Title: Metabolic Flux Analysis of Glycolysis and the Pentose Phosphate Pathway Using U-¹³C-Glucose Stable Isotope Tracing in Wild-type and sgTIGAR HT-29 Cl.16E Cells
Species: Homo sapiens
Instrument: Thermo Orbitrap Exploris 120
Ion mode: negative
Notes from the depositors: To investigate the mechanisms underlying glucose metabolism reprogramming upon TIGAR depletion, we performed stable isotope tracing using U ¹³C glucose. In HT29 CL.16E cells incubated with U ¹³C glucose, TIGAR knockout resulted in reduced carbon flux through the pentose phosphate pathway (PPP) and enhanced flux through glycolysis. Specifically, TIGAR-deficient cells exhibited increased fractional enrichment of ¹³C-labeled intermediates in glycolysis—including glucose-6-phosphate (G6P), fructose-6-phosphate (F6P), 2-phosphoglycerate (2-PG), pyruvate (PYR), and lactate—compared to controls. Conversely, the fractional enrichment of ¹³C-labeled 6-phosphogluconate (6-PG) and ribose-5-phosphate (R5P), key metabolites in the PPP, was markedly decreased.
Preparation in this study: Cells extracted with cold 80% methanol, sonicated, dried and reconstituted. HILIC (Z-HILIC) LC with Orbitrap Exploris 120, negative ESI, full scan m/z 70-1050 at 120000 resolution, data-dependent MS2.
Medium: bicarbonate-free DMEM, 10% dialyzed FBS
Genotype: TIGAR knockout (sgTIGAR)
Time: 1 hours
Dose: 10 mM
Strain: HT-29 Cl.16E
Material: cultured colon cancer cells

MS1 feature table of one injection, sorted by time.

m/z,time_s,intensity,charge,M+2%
458.810,344,2.0e5,-,-
254.913,344,1.2e6,-,-
296.895,344,9.8e5,-,-
728.795,344,4.7e5,-,-
676.745,344,2.9e5,-,-
474.813,344,2.8e5,-,-
826.771,344,2.4e5,-,-
532.841,344,1.3e6,-,-
608.836,344,3.9e5,-,-
548.815,344,2.4e5,-,-
632.782,344,1.8e5,-,-
434.864,344,1.7e6,-,-
174.947,344,9.7e5,-,-
194.952,344,2.7e5,-,-
92.034,344,1.9e5,-,-
194.900,345,8.9e5,-,-
630.818,345,7.5e5,-,-
168.989,345,4.4e5,-,-
585.077,345,1.8e5,-,-
197.895,345,1.6e6,-,-
535.037,345,7.2e5,-,-
234.029,345,6.4e5,-,-
193.026,345,5.8e5,-,-
198.893,345,4.8e5,-,-
179.884,345,4.1e5,-,-
176.890,345,2.1e5,-,-
74.025,345,2.1e5,-,-
228.063,345,2.1e5,-,-
302.052,345,2.0e5,-,-
152.986,345,8.8e5,-,-
848.754,345,2.5e5,-,-
80.965,345,1.8e5,-,-
130.087,345,3.5e5,-,-
750.778,346,3.6e5,-,-
322.044,346,6.9e5,-,-
115.004,346,5.8e5,-,-
711.117,346,1.9e5,-,-
290.088,346,1.6e6,1,-
141.017,346,1.3e6,-,-
293.098,346,9.5e5,-,-
193.026,346,5.9e5,-,-
733.099,346,2.6e5,-,-
736.109,346,2.4e5,-,-
194.900,347,8.0e5,-,-
434.852,347,3.6e5,1,-
85.004,347,3.0e5,-,-
450.838,347,2.7e5,-,-
831.076,347,2.2e5,-,-
238.910,347,1.8e5,-,-
554.823,347,8.2e5,-,-
652.801,347,6.0e5,-,-
265.148,347,4.2e5,-,-
166.975,347,4.1e5,-,-
229.012,347,4.1e5,-,-
117.010,347,4.0e5,-,-
134.895,347,2.6e5,-,-
870.735,347,2.2e5,-,-
296.982,347,3.9e5,-,-
570.797,347,2.3e5,-,-
668.774,347,2.0e5,-,-
674.783,347,3.7e5,-,-
576.805,347,3.0e5,-,-
772.760,347,2.9e5,-,-
120.032,347,2.7e5,-,-
174.988,347,2.2e5,-,-
163.025,347,1.8e5,-,-
456.846,348,7.1e5,-,-
318.877,348,6.6e5,-,-
238.977,348,4.9e5,-,-
296.820,348,1.9e5,-,-
331.948,348,4.7e5,-,-
247.032,348,3.5e5,-,-
136.024,348,1.4e6,-,-
275.022,348,1.1e6,1,23
713.009,348,4.1e5,-,-
274.025,348,3.4e5,-,-
203.023,348,2.7e5,-,-
810.986,348,2.4e5,-,-
569.051,348,1.9e5,-,-
691.027,348,1.6e6,1,-
593.050,348,1.1e6,1,-
323.029,348,2.7e5,-,-
789.005,348,2.6e5,-,-
645.901,348,2.1e5,-,-
643.959,348,2.1e5,-,-
134.018,349,1.9e6,1,-
141.017,349,1.5e6,-,-
117.010,349,1.5e6,-,-
545.981,349,5.8e5,-,-
547.923,349,2.9e5,-,-
525.941,349,2.5e5,-,-
568.058,349,8.8e5,1,7
241.012,349,7.9e5,1,-
804.086,349,6.7e5,-,-
448.004,349,5.0e5,-,-
427.964,349,4.2e5,-,-
639.000,349,4.0e5,-,-
535.037,349,2.6e5,-,-
758.959,349,2.3e5,-,-
120.981,349,1.4e6,-,-
508.013,349,6.2e5,1,-
541.023,349,6.1e5,-,-
429.032,349,4.2e5,-,-
659.040,349,3.7e5,-,-
195.033,349,3.5e5,-,-
850.036,349,3.3e5,-,-
203.023,349,2.7e5,-,-
137.028,349,2.6e5,-,-
405.982,349,2.5e5,-,-
642.074,349,2.0e5,-,-
637.058,349,6.4e5,-,-
150.971,349,5.0e5,-,-
430.036,349,3.1e5,-,-
88.040,349,2.9e5,-,-
848.093,349,2.0e5,-,-
89.024,350,1.1e6,1,7
72.993,350,7.0e5,-,-
136.024,350,1.7e6,-,-
501.031,350,1.7e6,1,-
865.118,350,1.3e6,-,-
519.041,350,1.3e6,1,-
308.005,350,8.4e5,-,-
730.077,350,8.2e5,1,-
941.112,350,6.0e5,1,-
403.054,350,4.3e5,-,-
70.234,350,2.3e5,-,-
959.644,350,2.2e5,-,-
232.010,350,1.9e6,1,-
112.052,350,1.2e6,1,-
443.046,350,1.1e6,1,-
311.977,350,8.8e5,-,-
203.087,350,6.6e5,-,-
200.947,350,4.5e5,-,-
80.963,350,4.1e5,-,-
377.034,350,3.8e5,2,-
523.012,350,3.4e5,-,-
755.075,350,3.3e5,1,-
614.089,350,3.3e5,-,-
948.653,350,3.2e5,-,-
387.972,350,3.2e5,-,-
997.642,350,2.9e5,-,-
274.008,350,2.3e5,-,-
102.970,350,2.2e5,-,-
1019.623,350,2.1e5,-,-
712.067,350,2.0e5,-,-
952.103,350,2.0e5,-,-
1008.633,350,1.9e5,2,-
825.125,350,1.9e5,-,-
654.082,351,1.3e6,1,6
197.040,351,6.3e5,-,-
271.984,351,3.6e5,-,-
476.078,351,1.8e5,-,-
259.022,351,7.1e5,-,-
963.095,351,4.9e5,-,-
409.954,351,2.8e5,-,-
887.101,351,2.7e5,-,-
676.064,351,2.5e5,-,-
752.060,351,7.1e5,-,-
195.033,351,6.9e5,-,-
244.997,351,3.5e5,-,-
985.076,351,2.6e5,-,-
300.866,351,2.3e5,-,-
774.042,351,3.5e5,-,-
113.016,351,3.2e5,-,-
872.019,351,2.6e5,-,-
497.102,351,1.9e5,-,-
194.946,352,8.6e5,-,-
329.987,352,5.9e5,-,-
424.049,352,5.2e5,1,8
563.005,352,4.2e5,-,-
660.983,352,3.4e5,-,-
216.928,352,2.5e5,-,-
758.959,352,2.0e5,-,-
364.968,352,1.9e5,-,-
196.895,352,1.8e6,-,-
173.009,352,5.9e5,-,-
87.009,352,5.4e5,-,-
351.969,352,4.9e5,-,-
427.964,352,2.9e5,-,-
157.014,352,1.9e5,-,-
136.024,352,1.0e6,-,-
117.010,352,1.0e6,-,-
318.877,352,5.4e5,-,-
116.026,352,3.3e5,-,-
449.946,352,2.6e5,-,-
547.923,352,2.5e5,-,-
196.036,352,7.6e5,-,-
197.040,352,6.9e5,-,-
219.062,352,3.5e5,-,-
175.025,352,2.2e5,-,-
471.928,352,1.8e5,-,-
116.929,353,3.3e5,-,-
331.948,353,3.0e5,-,-
233.078,353,1.8e5,-,-
201.026,353,1.8e6,-,-
467.091,353,4.5e5,1,25
336.887,353,3.6e5,-,-
445.053,353,1.9e5,-,-
141.017,354,1.6e6,-,-
456.846,354,3.4e5,-,-
149.009,354,2.4e5,-,-
203.067,354,1.8e5,-,-
216.928,354,3.3e5,-,-
576.805,354,1.9e5,-,-
238.910,354,2.1e5,-,-
165.019,354,4.4e5,1,-
121.030,354,3.2e5,-,-
154.966,355,3.0e5,-,-
112.052,355,9.8e5,-,-
260.892,355,3.3e5,-,-
265.043,355,1.6e6,-,-
116.929,355,4.7e5,-,-
385.001,355,2.1e5,-,-
141.017,356,1.9e6,-,-
134.895,356,4.1e5,-,-
73.021,356,3.5e5,-,-
86.033,356,1.9e6,-,-
175.016,356,1.1e6,-,-
72.017,356,3.5e5,-,-
116.929,356,4.6e5,-,-
134.047,356,4.3e5,-,-
732.048,356,2.2e5,1,-
296.057,357,5.7e5,-,-
365.520,357,2.9e5,-,-
175.016,357,1.4e6,1,11
173.009,357,1.3e6,1,-
112.012,357,8.5e5,-,-
200.955,357,2.1e5,-,-
342.895,357,2.5e5,-,-
364.961,357,2.7e5,1,-
112.052,358,9.3e5,-,-
194.906,358,7.6e5,-,-
282.958,358,4.6e5,1,-
362.051,358,2.9e5,1,-
116.929,358,5.3e5,-,-
146.966,358,4.1e5,-,-
197.040,359,2.9e5,-,-
117.010,359,1.4e6,-,-
132.030,359,5.4e5,-,-
195.033,359,4.3e5,-,-
120.013,359,3.8e5,1,-
178.973,359,3.4e5,-,-
583.061,359,2.4e5,-,-
766.127,359,2.2e5,-,-
136.024,360,1.4e6,-,-
89.024,360,1.1e6,-,-
387.117,360,6.4e5,1,-
239.017,360,6.0e5,-,-
145.062,360,9.9e5,-,-
122.985,360,6.5e5,-,-
196.036,360,5.7e5,-,-
118.014,360,5.1e5,-,-
289.033,360,2.6e5,-,-
197.040,360,5.1e5,-,-
280.036,360,7.7e5,-,-
73.041,360,3.6e5,-,-
130.087,360,3.0e5,-,-
153.031,360,2.5e5,-,-
74.025,361,1.9e6,-,-
136.024,361,1.7e6,-,-
145.062,361,1.4e6,1,-
89.024,361,1.4e6,1,-
646.168,361,7.9e5,1,-
185.057,361,7.3e5,-,-
88.040,361,7.3e5,1,-
72.993,361,7.2e5,1,10
171.041,361,5.8e5,-,-
195.033,361,5.5e5,-,-
113.015,361,3.3e5,-,-
1012.299,361,2.6e5,1,-
814.264,361,2.3e5,1,-
440.132,361,2.1e5,-,-
630.194,361,1.2e6,1,-
829.234,361,6.0e5,1,10
118.014,361,5.2e5,-,-
137.028,361,3.3e5,1,-
425.146,361,3.2e5,-,-
731.257,361,2.7e5,1,-
548.191,361,2.4e5,1,-
895.263,361,2.1e5,-,-
118.999,361,1.9e5,-,-
246.020,361,1.8e5,-,-
791.278,361,1.5e6,1,-
196.036,361,7.3e5,-,-
128.035,361,6.0e5,-,-
87.009,361,5.7e5,-,-
974.344,361,4.6e5,1,-
996.326,361,3.5e5,1,-
408.012,361,3.2e5,-,-
159.078,361,2.6e5,-,-
141.017,361,1.6e6,-,-
112.052,361,1.0e6,-,-
813.261,361,8.9e5,-,-
122.985,361,7.1e5,-,-
690.216,361,3.1e5,1,-
204.071,361,3.0e5,-,-
205.074,361,1.9e5,-,-
201.071,362,2.9e5,1,-
851.216,362,2.8e5,1,-
194.030,362,2.5e5,-,-
141.017,362,1.8e6,1,-
117.010,362,1.4e6,-,-
202.079,362,9.1e5,-,-
195.033,362,5.5e5,-,-
203.087,362,4.9e5,-,-
728.171,362,3.3e5,-,-
668.150,362,2.7e5,1,-
147.030,362,2.3e5,-,-
712.197,362,5.0e5,-,-
201.026,362,1.9e6,-,-
246.073,362,3.9e5,-,-
480.982,362,3.1e5,1,-
132.030,363,1.6e6,1,9
175.036,363,2.7e5,-,-
641.091,363,2.0e5,-,-
154.062,363,5.1e5,-,-
133.011,363,2.1e5,-,-
136.024,364,1.2e6,-,-
545.105,364,2.6e5,-,-
146.046,364,2.5e5,-,-
134.018,364,1.6e6,-,-
529.131,364,5.7e5,1,-
204.988,364,2.3e5,-,-
112.052,365,8.5e5,-,-
551.113,365,2.5e5,-,-
116.929,365,4.6e5,-,-
567.087,365,3.3e5,1,-
750.153,365,2.7e5,1,-
136.024,365,1.0e6,-,-
117.010,365,9.7e5,-,-
259.022,365,1.2e6,1,-
116.929,366,4.7e5,-,-
290.066,366,3.8e5,-,-
489.993,366,1.9e5,-,-
88.040,366,3.3e5,-,-
482.102,366,1.8e5,1,-
194.906,367,1.8e5,-,-
131.035,367,2.0e5,-,-
203.023,367,2.9e5,-,-
136.024,367,7.8e5,-,-
319.044,368,3.2e5,1,-
203.015,368,1.8e5,-,-
196.036,368,1.5e6,-,-
236.988,368,6.3e5,-,-
349.054,368,2.6e5,-,-
197.040,368,1.1e6,-,-
173.009,368,7.9e5,1,-
115.022,368,6.2e5,-,-
516.107,368,6.1e5,1,7
116.026,368,5.6e5,-,-
216.909,368,4.2e5,-,-
114.019,368,3.8e5,-,-
289.115,368,2.7e5,-,-
439.096,368,2.5e5,1,-
200.945,368,2.1e5,-,-
363.010,369,5.4e5,-,-
134.895,369,4.7e5,-,-
275.008,369,2.6e5,-,-
97.959,369,2.2e5,-,-
356.990,369,1.8e5,-,-
98.964,369,5.9e5,-,-
168.989,369,4.5e5,-,-
295.894,369,4.4e5,1,17
178.951,369,1.9e5,-,-
280.026,369,1.8e5,-,-
377.994,370,8.1e5,1,10
134.895,370,5.3e5,-,-
195.927,370,3.6e5,-,-
497.943,370,3.4e5,-,-
236.884,370,2.9e5,-,-
79.957,370,2.6e5,-,-
275.022,370,2.3e5,-,-
778.976,370,2.3e5,-,-
639.873,370,1.8e5,-,-
681.008,370,1.8e5,-,-
179.883,370,1.6e6,-,-
196.885,370,9.9e5,-,-
97.959,370,6.9e5,-,-
456.808,370,6.1e5,-,-
617.892,370,6.1e5,-,-
336.859,370,5.8e5,-,-
176.917,370,4.7e5,-,-
260.840,370,4.4e5,1,-
737.842,370,3.0e5,-,-
261.835,370,2.9e5,-,-
218.905,370,2.5e5,-,-
519.924,370,2.4e5,-,-
257.845,370,1.9e5,-,-
136.892,370,1.8e5,-,-
174.937,370,1.2e6,-,-
393.011,370,4.8e5,1,-
398.027,370,3.6e5,1,-
118.942,370,2.6e5,-,-
576.757,370,2.2e5,-,-
91.050,370,1.9e5,-,-
358.841,370,1.9e5,-,-
238.891,370,1.8e5,-,-
353.899,370,2.4e5,-,-
523.048,370,2.2e5,-,-
111.009,371,1.6e6,-,-
